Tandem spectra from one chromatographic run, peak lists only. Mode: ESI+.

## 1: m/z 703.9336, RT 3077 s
* 695.2892(100)
* 569.1306(39)
* 399.8955(10)
* 221.1754(10)
* 273.6949(10)
* 651.0328(9)
* 673.2996(9)
* 251.7908(9)
* 377.7753(9)
* 355.8547(8)

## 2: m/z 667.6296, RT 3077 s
* 659.1516(100)
* 547.1264(53)
* 615.2495(15)
* 363.9340(13)
* 637.3516(12)
* 385.9957(11)
* 650.6359(10)
* 341.7062(10)
* 251.8214(10)
* 357.3610(10)

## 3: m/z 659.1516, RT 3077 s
* 547.1453(100)
* 341.7924(65)
* 363.7742(41)
* 221.1625(41)
* 637.1611(30)
* 251.7187(29)
* 229.7470(27)
* 177.1086(25)
* 614.9878(22)
* 319.8921(22)

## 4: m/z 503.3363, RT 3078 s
* 133.0639(100)
* 177.0813(88)
* 415.3076(64)
* 459.3334(64)
* 309.1810(46)
* 221.1691(44)
* 265.1429(36)
* 353.1969(34)
* 397.1863(28)
* 485.2944(20)

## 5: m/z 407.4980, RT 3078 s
* 360.4196(100)
* 361.4308(26)
* 362.3925(3)

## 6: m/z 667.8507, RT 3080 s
* 658.9843(100)
* 547.1127(55)
* 659.7251(51)
* 637.1998(16)
* 273.8383(14)
* 251.7979(13)
* 363.7827(12)
* 385.8737(12)
* 615.0027(11)
* 341.8926(11)

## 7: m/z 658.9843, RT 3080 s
* 547.0479(100)
* 229.7516(28)
* 265.2731(26)
* 341.7720(22)
* 221.1953(20)
* 319.8854(20)
* 295.6912(19)
* 615.1920(16)
* 251.7267(16)
* 385.7997(15)

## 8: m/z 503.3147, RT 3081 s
* 133.1089(100)
* 177.0747(80)
* 459.3282(54)
* 415.4002(51)
* 309.1498(42)
* 221.0671(41)
* 265.1292(33)
* 397.3431(28)
* 353.2383(25)
* 485.2617(22)

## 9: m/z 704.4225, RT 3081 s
* 695.2047(100)
* 569.1710(26)
* 696.2661(11)
* 651.5024(8)
* 355.9559(7)
* 377.9869(6)
* 672.9893(6)
* 341.2767(6)
* 229.8047(6)
* 221.1419(6)

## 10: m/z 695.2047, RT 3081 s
* 569.2266(100)
* 355.9877(27)
* 273.8939(22)
* 377.8666(19)
* 243.2762(18)
* 560.4948(18)
* 229.7532(17)
* 673.6877(17)
* 651.0871(15)
* 508.6603(13)

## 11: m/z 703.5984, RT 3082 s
* 694.9882(100)
* 695.6586(52)
* 568.9294(47)
* 569.5490(39)
* 673.2531(24)
* 377.8856(18)
* 221.0937(17)
* 421.9388(17)
* 650.8608(16)
* 273.7897(16)

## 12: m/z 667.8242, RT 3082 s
* 658.9584(100)
* 547.1368(64)
* 659.6718(49)
* 615.2025(23)
* 342.0243(16)
* 385.9136(16)
* 363.9806(16)
* 251.7255(13)
* 357.2306(12)
* 313.2711(11)

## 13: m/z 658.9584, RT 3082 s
* 547.0924(100)
* 363.8458(36)
* 385.8318(32)
* 342.0270(24)
* 177.1336(21)
* 221.2498(18)
* 614.9246(17)
* 319.6641(16)
* 251.7564(15)
* 636.9726(15)

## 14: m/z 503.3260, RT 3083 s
* 133.0963(100)
* 177.1778(72)
* 415.3256(54)
* 459.3958(53)
* 265.1371(34)
* 309.2638(33)
* 221.1941(32)
* 397.3319(27)
* 353.2066(25)
* 485.3586(20)

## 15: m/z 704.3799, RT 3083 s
* 695.2519(100)
* 569.1429(29)
* 696.2752(14)
* 651.2437(10)
* 694.1378(8)
* 273.9201(7)
* 221.2545(7)
* 251.8083(7)
* 399.9097(7)
* 385.4259(7)

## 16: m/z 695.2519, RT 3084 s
* 569.0670(100)
* 377.9712(37)
* 355.8550(31)
* 672.9099(29)
* 251.8665(22)
* 399.7301(20)
* 334.0192(19)
* 221.2521(19)
* 341.1387(17)
* 385.2075(17)

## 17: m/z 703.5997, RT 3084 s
* 694.9210(100)
* 568.9440(56)
* 695.7492(50)
* 569.6232(45)
* 673.3508(25)
* 221.2090(22)
* 399.9019(21)
* 385.3824(20)
* 355.9915(20)
* 273.8191(19)

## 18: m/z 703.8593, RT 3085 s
* 695.2524(100)
* 568.9328(29)
* 569.6077(22)
* 651.4113(16)
* 694.3957(13)
* 273.9215(12)
* 378.0592(11)
* 696.2812(11)
* 385.2440(10)
* 341.2148(10)

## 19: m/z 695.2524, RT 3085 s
* 569.1151(100)
* 221.2577(27)
* 273.7520(23)
* 355.8597(23)
* 673.3055(19)
* 385.3180(17)
* 251.8062(16)
* 487.9295(16)
* 679.6626(16)
* 341.3528(15)

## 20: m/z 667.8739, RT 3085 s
* 658.9611(100)
* 547.0485(54)
* 659.6490(52)
* 342.0000(19)
* 658.2724(16)
* 386.1895(15)
* 364.0319(13)
* 637.2513(13)
* 650.1718(12)
* 548.1041(12)

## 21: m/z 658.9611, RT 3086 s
* 546.8445(100)
* 637.1011(64)
* 547.5191(56)
* 251.7932(50)
* 363.7612(44)
* 229.7879(39)
* 221.1917(39)
* 341.8127(35)
* 385.8347(30)
* 357.3724(25)

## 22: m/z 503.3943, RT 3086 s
* 133.1427(100)
* 177.1438(88)
* 415.3641(59)
* 459.3400(56)
* 221.1747(42)
* 265.1808(40)
* 309.2145(38)
* 353.3182(29)
* 397.3282(26)
* 485.3511(20)

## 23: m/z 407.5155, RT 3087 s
* 360.3756(100)
* 361.3548(29)
* 362.4297(4)

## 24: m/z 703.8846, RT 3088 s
* 695.0020(100)
* 695.6820(54)
* 568.9093(47)
* 569.6303(31)
* 694.3774(25)
* 673.2563(19)
* 251.7953(17)
* 295.8157(16)
* 221.2171(15)
* 177.1162(14)

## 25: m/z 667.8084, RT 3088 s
* 659.2136(100)
* 546.9444(28)
* 547.5949(21)
* 657.2018(17)
* 364.0289(14)
* 658.2432(13)
* 341.9981(12)
* 273.8459(11)
* 650.6576(11)
* 615.2998(11)

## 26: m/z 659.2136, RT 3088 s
* 546.9636(100)
* 615.1790(83)
* 341.8639(64)
* 363.8766(63)
* 357.2034(47)
* 319.8302(45)
* 221.1892(41)
* 251.8082(37)
* 637.4319(32)
* 538.7215(29)

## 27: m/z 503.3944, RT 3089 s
* 133.1351(100)
* 177.1649(84)
* 415.3676(58)
* 459.3202(57)
* 221.1887(46)
* 309.3081(43)
* 265.2252(34)
* 353.2556(29)
* 397.3266(26)
* 485.4398(23)

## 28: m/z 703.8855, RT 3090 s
* 695.1052(100)
* 569.1718(63)
* 695.7651(45)
* 694.3326(22)
* 651.2084(21)
* 378.0195(15)
* 673.3118(13)
* 355.7744(12)
* 251.8580(12)
* 341.2827(11)

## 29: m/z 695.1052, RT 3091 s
* 568.9998(100)
* 651.2205(54)
* 377.7930(31)
* 355.7928(28)
* 295.7297(25)
* 221.1863(22)
* 177.2123(20)
* 341.4152(19)
* 552.4017(18)
* 679.5973(17)

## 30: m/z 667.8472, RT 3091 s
* 659.2434(100)
* 546.8546(24)
* 657.2869(21)
* 547.6436(14)
* 615.2099(13)
* 650.3266(10)
* 637.1681(10)
* 385.9623(10)
* 273.8723(9)
* 658.1646(9)

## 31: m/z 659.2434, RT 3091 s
* 546.9045(100)
* 251.7386(64)
* 341.8716(44)
* 363.8193(42)
* 648.3292(38)
* 493.9395(35)
* 177.0770(33)
* 309.3405(31)
* 353.3746(29)
* 547.6340(28)

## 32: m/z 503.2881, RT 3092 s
* 133.0674(100)
* 177.1094(73)
* 221.1979(47)
* 415.3548(46)
* 459.4410(46)
* 309.2249(37)
* 265.2064(36)
* 485.2863(29)
* 353.1842(26)
* 397.3354(24)

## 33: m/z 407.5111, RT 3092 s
* 360.3567(100)
* 361.4480(24)

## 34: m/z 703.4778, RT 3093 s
* 569.1334(100)
* 695.1043(80)
* 694.4241(56)
* 695.7300(35)
* 673.2131(33)
* 355.8837(30)
* 651.1314(29)
* 273.8131(25)
* 400.0621(25)
* 378.0032(24)

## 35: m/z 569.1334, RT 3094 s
* 273.7115(100)
* 560.4418(85)
* 525.0629(85)
* 546.8937(67)
* 561.0735(40)
* 525.8515(29)
* 538.2959(24)
* 547.7526(21)
* 295.7569(21)
* 318.1460(20)

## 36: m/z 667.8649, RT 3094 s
* 659.1984(100)
* 547.1494(49)
* 657.8444(29)
* 657.0073(21)
* 650.7390(14)
* 363.9913(14)
* 649.6816(12)
* 614.9327(11)
* 221.2243(11)
* 251.7805(11)

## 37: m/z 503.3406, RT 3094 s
* 133.0976(100)
* 177.0511(79)
* 415.3882(54)
* 459.3214(48)
* 221.1429(38)
* 265.1174(35)
* 309.2312(34)
* 353.2606(23)
* 397.3531(22)
* 485.3566(20)

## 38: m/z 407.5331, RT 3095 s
* 360.3416(100)
* 361.4001(24)

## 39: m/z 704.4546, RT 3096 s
* 695.2640(100)
* 694.4102(29)
* 569.1837(27)
* 696.1340(9)
* 377.9811(9)
* 651.3036(8)
* 221.2045(7)
* 251.8520(7)
* 673.0358(5)
* 177.1415(5)

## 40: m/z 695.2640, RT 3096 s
* 568.9393(100)
* 673.2143(43)
* 273.8771(31)
* 377.9872(29)
* 229.8015(27)
* 385.3582(23)
* 251.8326(22)
* 355.7904(22)
* 399.9156(21)
* 650.9940(20)

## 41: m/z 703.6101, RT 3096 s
* 695.2327(100)
* 568.9549(40)
* 694.2013(37)
* 569.6311(33)
* 377.9984(24)
* 673.2465(20)
* 399.9315(17)
* 221.1280(16)
* 177.0732(15)
* 355.7639(14)

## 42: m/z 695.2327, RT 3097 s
* 569.1235(100)
* 672.8929(70)
* 356.0295(60)
* 377.8166(41)
* 221.0562(33)
* 353.3694(30)
* 651.1030(27)
* 295.7104(26)
* 569.8174(23)
* 265.2511(21)

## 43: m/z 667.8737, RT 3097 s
* 659.2407(100)
* 657.2053(68)
* 546.9208(23)
* 547.5958(23)
* 649.8561(19)
* 637.1472(16)
* 658.2094(16)
* 342.0005(13)
* 650.7451(13)
* 363.7803(12)

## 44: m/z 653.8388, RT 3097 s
* 645.2077(100)
* 547.0345(25)
* 635.6187(10)
* 636.6224(10)
* 601.3217(8)
* 373.3148(7)
* 646.1367(7)
* 327.7819(7)
* 548.0638(7)
* 634.6702(7)

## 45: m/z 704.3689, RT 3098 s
* 695.0642(100)
* 569.0811(43)
* 695.7842(42)
* 694.2318(39)
* 378.0616(11)
* 356.0841(10)
* 399.7923(9)
* 221.2393(9)
* 673.1878(8)
* 341.2268(8)

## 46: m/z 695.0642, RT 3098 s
* 569.1191(100)
* 651.0920(28)
* 355.8317(28)
* 221.1476(25)
* 385.2894(24)
* 251.7342(24)
* 273.8696(24)
* 265.2629(20)
* 673.2886(18)
* 399.7722(16)

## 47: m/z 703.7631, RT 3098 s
* 695.3339(100)
* 694.3321(43)
* 568.8924(29)
* 569.5922(25)
* 651.2516(17)
* 378.0331(13)
* 251.8153(12)
* 673.0192(12)
* 221.1463(12)
* 295.7987(12)

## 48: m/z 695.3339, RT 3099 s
* 568.9506(100)
* 569.6567(54)
* 251.7671(37)
* 221.1716(32)
* 651.3629(32)
* 355.8188(28)
* 560.3276(25)
* 273.7405(24)
* 679.4257(23)
* 377.9991(19)

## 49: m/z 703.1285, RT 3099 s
* 695.1827(100)
* 568.9458(64)
* 569.6411(55)
* 694.2554(54)
* 651.4028(36)
* 355.7616(28)
* 378.1083(28)
* 251.8568(26)
* 221.1417(25)
* 177.1432(22)

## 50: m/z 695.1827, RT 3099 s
* 568.9781(100)
* 679.4315(51)
* 221.2101(45)
* 628.8660(27)
* 377.9814(24)
* 273.7482(24)
* 606.2486(21)
* 672.0982(19)
* 341.1253(18)
* 569.7127(17)

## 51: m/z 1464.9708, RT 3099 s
* 1442.3760(100)
* 1441.5460(98)
* 1405.8329(67)
* 1347.8032(48)
* 1443.1156(41)
* 1371.0179(25)
* 1296.0216(14)
* 1408.2308(13)
* 1451.5433(12)
* 1368.2118(12)

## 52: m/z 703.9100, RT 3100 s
* 694.9324(100)
* 569.1592(40)
* 695.7359(39)
* 694.0613(34)
* 355.9237(14)
* 673.2798(14)
* 221.1737(11)
* 265.2564(11)
* 377.7369(10)
* 399.7423(10)

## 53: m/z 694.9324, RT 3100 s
* 568.8685(100)
* 651.2986(46)
* 569.6790(40)
* 673.2017(39)
* 355.8827(34)
* 251.9143(31)
* 273.7090(29)
* 679.4965(25)
* 672.1104(25)
* 354.9766(22)

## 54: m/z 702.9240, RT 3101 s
* 569.1512(100)
* 695.2059(67)
* 694.2073(46)
* 221.2351(28)
* 673.1700(23)
* 251.7408(23)
* 399.9879(22)
* 651.1644(21)
* 273.7993(20)
* 355.8414(20)

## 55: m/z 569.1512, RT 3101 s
* 560.5731(100)
* 229.7425(42)
* 525.4130(34)
* 273.7855(21)
* 221.1573(19)
* 361.7483(17)
* 309.1255(16)
* 538.1864(14)
* 265.2409(14)
* 547.7165(13)

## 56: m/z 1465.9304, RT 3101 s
* 1442.6995(100)
* 1442.0697(77)
* 1371.5748(34)
* 1441.4635(25)
* 1405.7297(22)
* 1348.0565(16)
* 1443.7482(12)
* 1410.0582(12)
* 1446.2993(10)
* 593.4840(10)

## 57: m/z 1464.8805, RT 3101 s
* 1441.7272(100)
* 1442.4326(89)
* 1408.9250(26)
* 1276.9542(21)
* 1372.1506(20)
* 1371.2104(19)
* 1409.7894(18)
* 1347.1686(17)
* 1405.9884(15)
* 1462.2804(13)

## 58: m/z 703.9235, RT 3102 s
* 695.0602(100)
* 694.2476(83)
* 695.7247(41)
* 568.8951(41)
* 569.5934(29)
* 221.1799(16)
* 651.4338(14)
* 673.1216(14)
* 251.8075(13)
* 265.2099(12)

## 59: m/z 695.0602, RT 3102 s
* 569.1432(100)
* 672.8589(25)
* 679.4611(22)
* 273.8677(20)
* 221.2483(19)
* 377.6674(18)
* 399.9792(16)
* 650.9094(16)
* 243.1872(16)
* 647.3796(14)

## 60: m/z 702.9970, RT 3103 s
* 569.0976(100)
* 694.1822(83)
* 695.2358(54)
* 673.1543(28)
* 273.8964(24)
* 221.2332(23)
* 177.2112(18)
* 355.9445(17)
* 650.9787(16)
* 377.8465(16)

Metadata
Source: Halococcoides cellulosivorans
Acquired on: LTQ XL
Sample: setting: hypersaline lake isolate; material: archaeal biomass lipid extract
Title: Lipidome of archaea From Hypersaline Lakes2
